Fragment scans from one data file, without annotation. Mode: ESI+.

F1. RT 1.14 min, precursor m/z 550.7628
83.307  100.0

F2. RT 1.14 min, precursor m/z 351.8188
76.211  100.0

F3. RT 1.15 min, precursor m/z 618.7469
92.982  43.0, 215.075  100.0

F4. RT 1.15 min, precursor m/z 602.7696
69.566  6.1, 236.905  100.0

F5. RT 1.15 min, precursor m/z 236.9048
93.071  100.0

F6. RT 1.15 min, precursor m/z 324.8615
104.138  9.2, 122.925  100.0

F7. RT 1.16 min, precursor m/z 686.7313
107.780  100.0

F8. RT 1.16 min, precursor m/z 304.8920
69.755  36.1, 114.055  100.0, 216.383  48.6

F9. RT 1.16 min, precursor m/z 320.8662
95.861  100.0, 173.566  99.0

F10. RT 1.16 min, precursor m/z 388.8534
102.249  100.0

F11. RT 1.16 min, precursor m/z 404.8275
122.925  100.0, 236.905  41.0

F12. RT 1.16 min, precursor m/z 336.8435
85.625  100.0

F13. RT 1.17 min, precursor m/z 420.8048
60.042  14.5, 215.339  36.4, 252.807  100.0

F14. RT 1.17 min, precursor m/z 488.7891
122.925  100.0, 206.886  10.7

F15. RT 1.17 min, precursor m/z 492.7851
75.264  13.2, 122.925  100.0

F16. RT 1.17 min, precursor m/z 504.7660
251.030  100.0

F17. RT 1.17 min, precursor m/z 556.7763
74.258  6.7, 122.925  100.0, 236.904  38.2

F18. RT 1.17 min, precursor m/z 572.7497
60.347  5.9, 68.759  7.3, 201.668  6.6, 206.886  100.0, 290.847  12.1

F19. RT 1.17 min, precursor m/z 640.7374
69.085  97.1, 338.913  100.0

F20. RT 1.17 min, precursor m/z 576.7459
93.382  100.0, 266.869  95.1

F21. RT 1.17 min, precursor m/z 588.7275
84.912  83.6, 336.767  100.0

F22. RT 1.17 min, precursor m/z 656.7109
216.160  100.0

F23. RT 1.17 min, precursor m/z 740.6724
119.854  100.0

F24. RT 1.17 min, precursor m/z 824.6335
122.924  100.0

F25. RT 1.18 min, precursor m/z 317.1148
117.034  56.9, 145.028  68.1, 215.954  100.0, 271.906  99.3

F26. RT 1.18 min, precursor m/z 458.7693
118.997  100.0

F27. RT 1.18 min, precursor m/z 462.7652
84.517  10.3, 122.925  100.0, 251.031  10.6

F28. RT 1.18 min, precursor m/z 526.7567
69.597  100.0

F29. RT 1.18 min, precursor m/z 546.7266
75.235  50.3, 122.914  80.9, 161.535  48.8, 290.846  100.0

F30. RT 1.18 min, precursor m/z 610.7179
55.210  88.4, 189.693  100.0

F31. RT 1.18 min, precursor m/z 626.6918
87.264  50.1, 215.094  100.0

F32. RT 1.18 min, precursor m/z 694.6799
53.972  81.0, 104.150  100.0

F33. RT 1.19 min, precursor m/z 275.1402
113.071  100.0

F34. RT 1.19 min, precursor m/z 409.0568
83.059  18.4, 122.925  100.0

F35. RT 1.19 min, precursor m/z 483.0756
66.684  50.7, 122.924  100.0, 131.054  53.8

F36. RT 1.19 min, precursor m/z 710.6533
95.392  100.0

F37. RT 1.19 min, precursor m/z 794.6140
94.219  82.7, 133.358  90.2, 158.037  100.0

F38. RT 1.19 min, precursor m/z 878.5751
98.724  100.0

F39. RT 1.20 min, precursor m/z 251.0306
94.930  100.0, 176.775  71.1

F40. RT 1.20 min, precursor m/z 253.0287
119.925  100.0, 174.930  20.7

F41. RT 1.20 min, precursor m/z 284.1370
114.894  100.0

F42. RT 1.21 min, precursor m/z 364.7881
270.842  100.0

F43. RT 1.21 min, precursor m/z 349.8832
101.759  18.6, 151.951  100.0, 265.929  25.0

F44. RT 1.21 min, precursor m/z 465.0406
83.616  10.6, 122.925  100.0

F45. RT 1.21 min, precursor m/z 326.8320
78.268  13.0, 212.851  100.0, 252.807  21.7

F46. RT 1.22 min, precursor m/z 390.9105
204.977  65.6, 217.649  100.0

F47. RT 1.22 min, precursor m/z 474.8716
70.545  26.8, 212.852  100.0

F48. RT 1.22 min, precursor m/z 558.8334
200.052  14.8, 212.852  100.0

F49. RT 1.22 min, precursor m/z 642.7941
107.513  100.0

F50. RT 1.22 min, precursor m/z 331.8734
97.991  9.9, 142.017  100.0, 187.928  12.9, 221.044  23.8

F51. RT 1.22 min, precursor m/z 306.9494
103.760  96.4, 106.876  100.0

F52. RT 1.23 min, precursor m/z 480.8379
156.974  8.8, 180.974  28.4, 212.851  100.0

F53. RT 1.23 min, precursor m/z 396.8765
103.096  100.0

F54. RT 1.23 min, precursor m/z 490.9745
158.019  7.6, 212.851  13.8, 222.988  100.0, 298.968  7.4

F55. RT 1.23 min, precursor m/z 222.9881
198.984  17.9, 204.977  88.0, 209.012  100.0

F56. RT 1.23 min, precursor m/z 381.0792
95.582  5.6, 212.852  100.0

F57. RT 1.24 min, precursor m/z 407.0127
222.988  100.0

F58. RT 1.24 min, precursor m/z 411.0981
131.019  6.3, 139.024  21.0, 173.029  6.5, 185.030  34.1, 235.065  6.3, 249.018  6.4, 249.046  100.0, 365.093  25.4

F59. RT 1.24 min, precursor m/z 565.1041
75.278  12.5, 168.013  13.8, 222.989  100.0

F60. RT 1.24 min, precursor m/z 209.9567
94.930  100.0, 153.129  23.1, 209.955  60.2

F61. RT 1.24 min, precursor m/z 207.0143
82.886  19.7, 104.107  100.0, 139.038  26.7

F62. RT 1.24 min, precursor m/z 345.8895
144.993  100.0

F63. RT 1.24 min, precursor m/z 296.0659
71.074  100.0, 226.238  14.5

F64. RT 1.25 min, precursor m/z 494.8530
132.759  22.2, 212.851  100.0

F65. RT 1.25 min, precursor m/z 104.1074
60.081  100.0

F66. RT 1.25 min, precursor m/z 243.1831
60.082  52.0, 104.099  53.8, 182.972  100.0

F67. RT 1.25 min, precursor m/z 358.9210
90.087  53.0, 198.053  100.0

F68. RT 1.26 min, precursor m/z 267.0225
83.061  16.2, 156.974  43.6, 203.006  20.6, 221.017  58.5, 249.012  100.0

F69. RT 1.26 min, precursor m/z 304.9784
58.066  13.8, 113.008  14.0, 155.018  50.2, 173.029  42.9, 221.045  15.3, 286.139  100.0

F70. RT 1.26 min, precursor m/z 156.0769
110.072  100.0

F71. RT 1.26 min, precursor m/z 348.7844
160.097  100.0

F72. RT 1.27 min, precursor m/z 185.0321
56.965  34.9, 97.992  11.1, 124.007  31.3, 140.002  5.1, 160.029  22.2, 174.985  100.0

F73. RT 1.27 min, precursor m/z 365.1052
298.837  100.0

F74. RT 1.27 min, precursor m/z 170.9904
69.071  59.2, 156.093  100.0

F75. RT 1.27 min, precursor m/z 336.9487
78.656  25.1, 112.896  100.0, 114.893  48.3, 225.011  28.1

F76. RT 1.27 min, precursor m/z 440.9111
174.896  10.9, 215.714  36.6, 304.978  88.2, 324.924  100.0

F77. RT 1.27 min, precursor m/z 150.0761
68.050  100.0

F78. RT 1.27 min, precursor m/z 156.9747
84.960  25.9, 98.061  29.3, 111.075  100.0, 129.070  13.7, 148.959  16.6

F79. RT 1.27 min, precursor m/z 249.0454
129.003  100.0, 159.014  14.1, 173.029  12.6, 203.040  7.2, 239.061  7.0

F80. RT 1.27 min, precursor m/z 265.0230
73.029  12.8, 97.029  10.0, 112.896  33.3, 143.002  30.7, 145.035  13.6, 162.991  100.0, 191.023  18.5, 205.002  76.1, 219.017  40.6, 247.031  20.4

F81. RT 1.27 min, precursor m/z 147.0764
67.013  100.0, 85.827  99.5

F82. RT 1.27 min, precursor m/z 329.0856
63.489  52.8, 98.984  91.7, 217.520  100.0, 240.475  42.1

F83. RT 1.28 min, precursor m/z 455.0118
91.214  100.0

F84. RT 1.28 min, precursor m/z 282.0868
73.029  88.0, 161.029  39.7, 192.055  100.0, 215.130  58.4

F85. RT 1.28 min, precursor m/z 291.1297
70.029  10.8, 88.040  100.0, 113.071  24.4, 115.087  41.6, 158.056  25.8, 217.782  5.6

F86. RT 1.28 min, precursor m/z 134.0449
54.625  92.1, 64.293  89.5, 87.280  100.0, 119.861  86.8

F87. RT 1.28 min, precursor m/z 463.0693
142.018  6.9, 155.019  7.9, 275.061  8.5, 301.017  100.0

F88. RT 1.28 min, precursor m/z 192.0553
57.034  30.6, 117.029  18.8, 129.029  16.5, 143.019  100.0, 167.019  17.8, 173.030  38.7

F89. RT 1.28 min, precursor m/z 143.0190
83.371  61.2, 101.009  100.0

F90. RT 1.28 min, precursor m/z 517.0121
174.896  100.0

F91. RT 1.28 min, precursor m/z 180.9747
65.040  18.8, 79.055  25.9, 107.050  18.3, 109.029  69.9, 138.964  100.0
